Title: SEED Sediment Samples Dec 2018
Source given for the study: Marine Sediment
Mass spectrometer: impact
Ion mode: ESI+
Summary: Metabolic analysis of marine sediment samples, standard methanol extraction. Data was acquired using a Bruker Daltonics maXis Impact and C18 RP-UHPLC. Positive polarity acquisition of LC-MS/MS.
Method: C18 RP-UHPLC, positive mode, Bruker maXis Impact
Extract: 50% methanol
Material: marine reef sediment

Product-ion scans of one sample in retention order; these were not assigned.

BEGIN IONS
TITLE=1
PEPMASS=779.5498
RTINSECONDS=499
301.2110 1
779.5485 100
END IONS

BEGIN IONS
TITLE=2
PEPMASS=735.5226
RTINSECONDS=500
200.9510 1
226.9505 1
735.5236 100
END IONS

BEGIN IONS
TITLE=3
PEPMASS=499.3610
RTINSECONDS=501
90.9761 9
158.9639 15
184.8875 2
226.9510 4
499.3620 100
END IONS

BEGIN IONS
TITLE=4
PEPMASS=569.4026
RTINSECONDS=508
90.9761 10
158.9654 9
200.9523 7
226.9523 16
569.4029 100
END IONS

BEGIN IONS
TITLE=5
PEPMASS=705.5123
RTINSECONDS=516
158.9620 4
200.9518 3
226.9516 18
227.1992 2
362.8603 2
362.9229 4
705.5112 100
END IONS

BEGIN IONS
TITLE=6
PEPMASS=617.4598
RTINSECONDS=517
216.9228 2
226.9528 1
267.9424 1
274.9327 1
289.9481 2
309.9547 1
331.9517 4
333.9484 1
351.9608 2
353.9575 2
393.9725 6
395.9640 1
413.9786 2
415.9703 2
455.9876 6
457.9874 1
475.9929 7
477.9889 10
540.0068 27
541.0081 1
558.0171 8
617.4593 100
END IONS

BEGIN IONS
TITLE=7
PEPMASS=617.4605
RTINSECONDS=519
125.9904 5
216.9235 7
269.9362 8
289.9458 5
290.9264 4
291.9398 7
331.9515 10
351.9637 9
352.9415 4
353.9528 5
393.9705 20
395.9660 5
413.9793 14
415.9737 13
455.9864 20
457.9886 9
475.9971 18
477.9874 41
540.0057 100
541.0143 5
558.0190 25
617.4592 98
END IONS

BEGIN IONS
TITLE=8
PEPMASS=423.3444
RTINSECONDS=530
90.9768 7
158.9652 5
184.8849 9
216.9222 9
242.8428 6
423.3446 100
END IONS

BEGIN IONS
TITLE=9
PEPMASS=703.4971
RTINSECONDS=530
90.9779 3
158.9644 9
174.9499 2
226.9519 33
242.8517 2
294.8648 4
360.8534 2
362.8605 3
362.9266 6
703.4954 100
END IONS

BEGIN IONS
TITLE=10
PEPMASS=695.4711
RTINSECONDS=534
158.9631 18
216.9231 18
226.9500 37
352.8979 4
664.4467 7
664.9378 6
693.4511 18
695.4726 100
END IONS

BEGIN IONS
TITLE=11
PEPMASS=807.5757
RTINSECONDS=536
90.9734 4
158.9653 5
200.9535 9
216.9179 4
226.9493 15
807.5814 100
END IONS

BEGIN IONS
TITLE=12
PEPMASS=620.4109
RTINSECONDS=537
168.0023 3
269.9377 4
287.9483 3
289.9446 4
291.9393 4
329.9576 4
331.9554 8
351.9578 9
353.9574 4
393.9697 24
395.9695 4
413.9767 16
415.9728 12
455.9875 16
475.9949 15
477.9893 37
478.9826 4
540.0054 100
541.0093 8
558.0167 28
559.0165 4
620.4090 17
END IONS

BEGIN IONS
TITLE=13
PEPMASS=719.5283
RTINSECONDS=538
90.9772 1
174.9518 1
184.8906 1
200.9502 3
216.9213 1
226.9504 2
242.9411 1
252.8738 1
310.8313 1
310.9274 3
320.8642 2
378.9140 1
719.5275 100
END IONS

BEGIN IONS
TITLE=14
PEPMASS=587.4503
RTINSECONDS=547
190.9250 5
200.9517 15
216.9257 4
226.9481 3
252.8768 4
587.4489 100
END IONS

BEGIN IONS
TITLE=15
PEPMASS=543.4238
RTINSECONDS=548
90.9748 1
158.9624 1
184.8866 2
200.9516 13
226.8752 3
226.9491 2
252.8789 2
284.2651 1
284.2946 1
294.8627 1
311.2939 1
336.9266 2
540.3557 1
540.5378 1
541.4020 1
543.4223 100
END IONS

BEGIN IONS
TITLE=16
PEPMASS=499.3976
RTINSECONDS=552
90.9760 6
158.9644 13
184.8885 5
226.9514 10
252.8756 2
320.8611 1
499.3962 100
END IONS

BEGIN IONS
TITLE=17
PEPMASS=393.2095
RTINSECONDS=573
90.9774 15
158.9634 5
184.8876 9
393.2091 100
END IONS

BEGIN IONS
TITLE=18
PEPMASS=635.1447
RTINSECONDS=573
90.9765 21
158.9638 53
200.9563 6
226.8757 11
226.9516 100
244.8443 5
283.2654 14
294.8645 25
294.9388 6
311.2940 18
362.8519 13
362.9250 5
633.1488 31
635.1454 51
END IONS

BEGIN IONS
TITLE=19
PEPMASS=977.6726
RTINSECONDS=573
90.9748 4
158.9627 16
200.9534 8
216.9220 4
226.9511 41
294.9350 3
336.9250 7
352.8863 3
362.9228 9
368.8853 7
378.9109 3
430.9112 10
472.8999 3
504.8607 5
506.8573 4
514.8858 3
566.8864 4
572.8463 5
582.7919 3
640.8421 7
650.8679 3
977.6774 100
END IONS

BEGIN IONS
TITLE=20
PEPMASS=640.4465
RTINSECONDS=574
64.9767 5
158.9659 9
174.9520 8
200.9526 17
226.9496 9
232.9119 6
242.9380 6
252.8762 8
253.8784 4
283.2652 27
310.8339 8
311.2947 22
320.8614 6
637.1620 4
638.1375 5
640.4433 100
END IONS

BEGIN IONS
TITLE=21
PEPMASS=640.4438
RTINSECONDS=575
158.9634 11
174.9479 4
184.8913 3
200.9514 21
226.9487 9
244.8548 4
252.8755 4
283.2632 11
284.2671 5
311.2968 8
637.1402 5
638.6042 4
640.4450 100
END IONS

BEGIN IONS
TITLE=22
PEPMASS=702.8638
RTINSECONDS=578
90.9766 5
158.9633 18
200.9516 11
216.9217 6
226.9505 100
227.9554 5
232.9140 3
294.8636 5
294.9377 6
295.8654 3
310.9273 3
362.8504 3
362.9276 12
430.9163 4
462.8848 3
END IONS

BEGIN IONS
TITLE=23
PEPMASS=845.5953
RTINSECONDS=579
200.9507 1
226.9511 1
336.9273 1
845.5956 100
END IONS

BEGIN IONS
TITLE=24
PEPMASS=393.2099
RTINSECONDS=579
90.9762 14
149.0231 4
158.9642 6
184.8864 10
226.9521 4
393.2089 100
END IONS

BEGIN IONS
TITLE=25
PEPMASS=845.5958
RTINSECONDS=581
90.9768 15
158.9633 30
200.9509 61
216.9220 17
226.9501 45
227.9519 7
232.9126 14
242.9385 6
310.9243 10
336.9266 31
368.8857 13
378.9136 10
404.9181 8
420.9013 6
436.8722 15
438.8662 10
514.8878 6
843.5462 5
844.0891 6
845.5971 100
END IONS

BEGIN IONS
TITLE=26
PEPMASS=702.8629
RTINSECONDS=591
90.9754 9
158.9642 35
200.9514 14
216.9200 4
226.8772 3
226.9512 100
227.9548 3
294.8631 6
294.9374 6
362.9276 16
368.8912 3
430.8388 3
430.9068 4
699.4750 5
700.4788 2
END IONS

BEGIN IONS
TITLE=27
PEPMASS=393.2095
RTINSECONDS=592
90.9767 8
149.0209 4
158.9651 12
393.2071 100
END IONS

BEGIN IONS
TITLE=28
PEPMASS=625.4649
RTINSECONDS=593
158.9632 3
216.9243 3
226.9507 6
331.9533 2
393.9699 3
415.9729 2
455.9882 2
475.9943 3
477.9863 4
540.0052 11
541.0060 2
558.0132 3
622.0283 91
623.0310 22
625.4650 100
END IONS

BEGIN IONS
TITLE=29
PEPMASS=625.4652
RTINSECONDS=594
158.9619 6
216.9229 4
226.9517 9
393.9702 3
413.9803 2
475.9961 3
477.9919 4
540.0051 12
541.0063 3
558.0157 4
622.0284 100
623.0300 25
625.4655 87
END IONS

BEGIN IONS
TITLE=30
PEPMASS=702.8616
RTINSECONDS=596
90.9751 11
158.9653 16
200.9519 11
216.9227 4
226.9514 100
227.9612 3
294.8622 2
294.9404 6
362.8471 2
362.9247 13
394.8852 2
430.8387 2
430.9118 11
699.0005 3
699.4927 10
699.9928 3
700.4880 2
END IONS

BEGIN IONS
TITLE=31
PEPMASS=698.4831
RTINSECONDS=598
90.9766 5
158.9636 36
200.9527 23
216.9225 7
218.9221 7
226.9513 100
242.9376 5
258.9089 4
360.8487 4
362.9259 20
430.9088 7
698.4848 53
END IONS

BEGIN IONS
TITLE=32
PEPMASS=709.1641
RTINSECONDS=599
90.9743 10
158.9635 15
164.9247 7
174.9524 11
200.9513 90
216.9270 9
226.9489 38
232.9099 8
234.9086 5
252.8773 7
302.8919 5
310.9276 10
336.9265 20
368.8800 9
707.1741 19
707.4467 6
707.4834 9
709.1635 100
END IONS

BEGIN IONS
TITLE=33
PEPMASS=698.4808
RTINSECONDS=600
90.9755 5
158.9636 28
190.9245 2
200.9494 12
218.9197 7
226.9503 100
232.9090 3
294.9376 8
326.8965 3
358.8619 3
362.8580 4
362.9243 14
430.9145 3
698.4828 12
END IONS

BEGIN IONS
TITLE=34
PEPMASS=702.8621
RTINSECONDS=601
90.9764 9
158.9637 23
200.9523 9
216.9273 4
218.9185 3
226.9512 100
227.9559 2
228.9534 3
294.8639 3
294.9355 8
310.9224 3
362.8498 3
362.9247 14
430.9122 4
699.4724 3
699.9791 3
END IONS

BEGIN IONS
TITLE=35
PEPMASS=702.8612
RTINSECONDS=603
90.9757 8
140.0691 3
158.9630 39
159.9629 3
200.9491 14
216.9196 5
226.8786 3
226.9508 100
227.9538 10
228.9547 3
294.9389 7
310.9235 2
320.8674 2
336.9260 4
362.8488 4
362.9259 16
363.8664 3
430.9106 7
613.5601 4
700.5001 3
END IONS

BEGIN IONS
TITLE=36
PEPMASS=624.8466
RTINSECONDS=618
90.9768 3
158.9625 4
216.9230 7
226.9505 12
393.9705 3
455.9864 3
475.9922 3
477.9890 4
540.0053 10
558.0157 4
622.0288 100
623.0320 18
END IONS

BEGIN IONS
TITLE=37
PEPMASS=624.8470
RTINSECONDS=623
90.9753 4
158.9635 7
216.9208 7
218.9185 3
226.9510 10
393.9700 4
477.9903 4
540.0052 13
558.0181 3
622.0286 100
623.0301 16
END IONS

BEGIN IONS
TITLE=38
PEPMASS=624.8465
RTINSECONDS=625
90.9759 2
158.9632 6
216.9222 7
218.9182 3
226.9514 13
393.9694 2
475.9926 3
477.9902 4
540.0054 13
558.0175 4
622.0281 100
623.0332 16
END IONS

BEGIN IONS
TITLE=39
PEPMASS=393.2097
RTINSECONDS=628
90.9756 14
158.9640 4
226.9509 3
393.2088 100
END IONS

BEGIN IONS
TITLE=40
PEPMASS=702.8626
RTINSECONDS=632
90.9764 3
158.9634 25
200.9512 8
216.9239 4
226.9504 100
227.9512 4
294.9393 10
362.9254 16
430.9131 4
END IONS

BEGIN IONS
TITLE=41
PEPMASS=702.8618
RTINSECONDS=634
90.9757 8
158.9632 29
200.9496 6
216.9229 4
226.9507 100
227.9553 3
294.9386 8
362.9253 15
430.9151 6
457.2559 3
569.3831 10
570.3872 3
END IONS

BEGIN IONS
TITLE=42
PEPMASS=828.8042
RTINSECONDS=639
90.9762 3
158.9624 14
200.9525 5
216.9217 32
218.9179 8
226.9507 100
227.9543 6
284.9070 3
294.9381 8
336.9221 4
352.8970 29
354.8925 12
362.9248 14
363.9344 2
420.8827 27
422.8819 11
430.9117 11
488.8709 7
490.8678 3
498.8981 3
556.8608 3
614.8510 2
END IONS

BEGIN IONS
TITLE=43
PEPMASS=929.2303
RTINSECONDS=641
90.9762 4
158.9629 13
200.9522 9
216.9242 9
218.9190 5
226.9512 41
294.9400 4
336.9331 5
352.8978 15
354.8987 3
362.9298 10
394.8868 5
420.8852 10
422.8773 3
430.9157 4
456.8387 3
462.8629 4
488.8817 3
490.8730 3
520.8286 4
522.8231 3
929.2248 100
END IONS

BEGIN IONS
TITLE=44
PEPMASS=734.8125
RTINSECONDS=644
90.9769 16
158.9633 41
200.9514 32
216.9227 19
218.9197 5
226.9511 100
258.9083 5
294.9381 4
336.9247 7
352.8916 5
362.9264 9
394.8821 5
420.8819 4
430.9114 8
END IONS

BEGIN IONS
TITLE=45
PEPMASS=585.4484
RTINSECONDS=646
90.9767 31
158.9630 59
190.9217 14
200.9493 38
216.9244 43
226.9521 100
243.9403 21
336.9267 12
582.9152 14
583.4100 13
583.8943 13
585.4512 75
END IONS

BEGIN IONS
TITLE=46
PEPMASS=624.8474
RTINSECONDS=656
158.9636 12
200.9506 3
216.9234 15
218.9192 4
226.9510 24
352.8936 2
393.9670 2
415.9707 3
477.9856 4
540.0071 9
541.0040 3
558.0203 3
622.0291 100
623.0317 18
END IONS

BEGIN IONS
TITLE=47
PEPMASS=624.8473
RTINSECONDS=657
90.9760 5
158.9643 11
216.9225 18
218.9187 5
226.9510 24
352.8976 4
393.9751 2
475.9904 3
477.9881 5
540.0073 13
558.0179 3
622.0292 100
623.0336 14
END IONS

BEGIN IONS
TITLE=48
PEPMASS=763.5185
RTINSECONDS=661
90.9751 5
101.0706 20
158.9632 24
200.9526 5
216.9221 45
218.9188 13
226.9509 100
227.9542 5
284.9122 3
294.9376 6
352.8969 22
354.8961 6
362.9254 10
368.8858 2
420.8873 12
422.8829 4
430.9140 5
488.8812 3
END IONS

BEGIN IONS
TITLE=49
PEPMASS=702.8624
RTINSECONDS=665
90.9766 4
158.9636 22
200.9525 3
216.9237 2
226.9508 100
227.9530 3
228.9519 2
294.9389 6
362.9287 13
430.9162 4
END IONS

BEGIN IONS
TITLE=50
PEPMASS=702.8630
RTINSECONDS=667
90.9769 6
158.9631 25
200.9513 3
216.9235 3
226.9512 100
227.9561 3
294.9387 6
362.9257 17
430.9136 6
END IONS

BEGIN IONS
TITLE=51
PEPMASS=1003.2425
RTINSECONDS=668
90.9778 8
158.9644 29
200.9545 17
216.9239 17
218.9189 7
226.9508 100
294.9431 16
336.9250 18
354.9002 7
362.9255 36
394.8841 12
404.9174 13
422.8820 10
430.9166 35
472.9006 8
498.9042 8
530.8567 14
566.8836 7
598.8430 8
634.8746 8
666.8459 8
1003.2457 80
END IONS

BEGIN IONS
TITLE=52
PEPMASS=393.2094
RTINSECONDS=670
90.9755 8
158.9648 3
391.1917 10
393.2092 100
END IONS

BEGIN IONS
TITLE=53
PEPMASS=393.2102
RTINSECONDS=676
90.9762 8
158.9617 7
391.1931 10
393.2091 100
END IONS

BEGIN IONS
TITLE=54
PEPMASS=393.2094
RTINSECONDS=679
90.9748 8
158.9611 6
226.9539 4
322.9738 4
391.1931 11
393.2097 100
END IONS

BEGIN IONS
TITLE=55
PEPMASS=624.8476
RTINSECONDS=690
90.9767 7
158.9638 17
200.9535 3
216.9223 23
218.9206 5
226.9510 43
331.9518 2
352.8946 4
393.9715 2
413.9759 3
415.9697 2
455.9901 3
475.9913 2
477.9882 4
540.0071 11
558.0178 4
559.5138 2
621.4241 2
622.0295 100
623.0324 18
END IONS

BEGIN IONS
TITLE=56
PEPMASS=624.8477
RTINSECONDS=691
90.9756 6
158.9641 18
200.9509 3
216.9229 22
218.9181 5
226.9516 28
331.9579 2
393.9753 3
475.9956 4
477.9908 5
540.0084 15
558.0191 3
622.0291 100
623.0295 12
END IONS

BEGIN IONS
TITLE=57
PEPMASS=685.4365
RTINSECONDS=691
90.9769 8
140.0668 2
158.9641 12
200.9522 5
206.8924 2
216.9218 27
218.9193 12
226.9529 27
281.0783 2
294.9360 3
336.9298 3
342.8652 2
344.8654 2
352.9015 5
354.8901 3
362.9234 3
472.9015 4
619.4301 2
685.4360 100
END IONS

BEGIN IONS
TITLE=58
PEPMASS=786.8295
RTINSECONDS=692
90.9776 10
158.9620 29
174.9538 5
200.9530 24
216.9214 22
218.9169 5
226.9509 100
227.9547 7
243.9412 10
310.9284 7
336.9221 8
352.8985 5
362.9268 24
378.9132 9
404.9124 6
420.8837 7
430.9102 5
447.9049 6
END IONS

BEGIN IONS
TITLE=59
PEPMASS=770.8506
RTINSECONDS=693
90.9761 4
158.9636 18
200.9517 2
226.9510 100
227.9535 5
294.9399 6
362.9264 23
430.9155 13
498.8990 2
END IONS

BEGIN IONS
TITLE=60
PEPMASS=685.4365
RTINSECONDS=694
80.9476 3
158.9615 14
200.9506 7
206.8947 3
216.9238 18
218.9208 8
226.9508 25
284.9187 3
336.9263 3
352.9004 4
685.4377 100
END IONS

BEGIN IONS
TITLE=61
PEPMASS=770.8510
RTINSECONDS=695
90.9758 5
158.9635 18
226.9511 100
227.9546 3
228.9588 2
294.9387 9
362.9265 21
430.9137 13
498.8991 3
END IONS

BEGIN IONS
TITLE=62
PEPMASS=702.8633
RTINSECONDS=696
90.9771 8
158.9633 23
226.9513 100
227.9553 3
294.9386 6
362.9257 14
430.9117 6
END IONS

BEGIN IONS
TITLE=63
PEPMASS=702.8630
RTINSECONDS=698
90.9761 7
158.9639 24
226.9512 100
227.9539 4
294.9392 5
362.9262 15
430.9122 6
END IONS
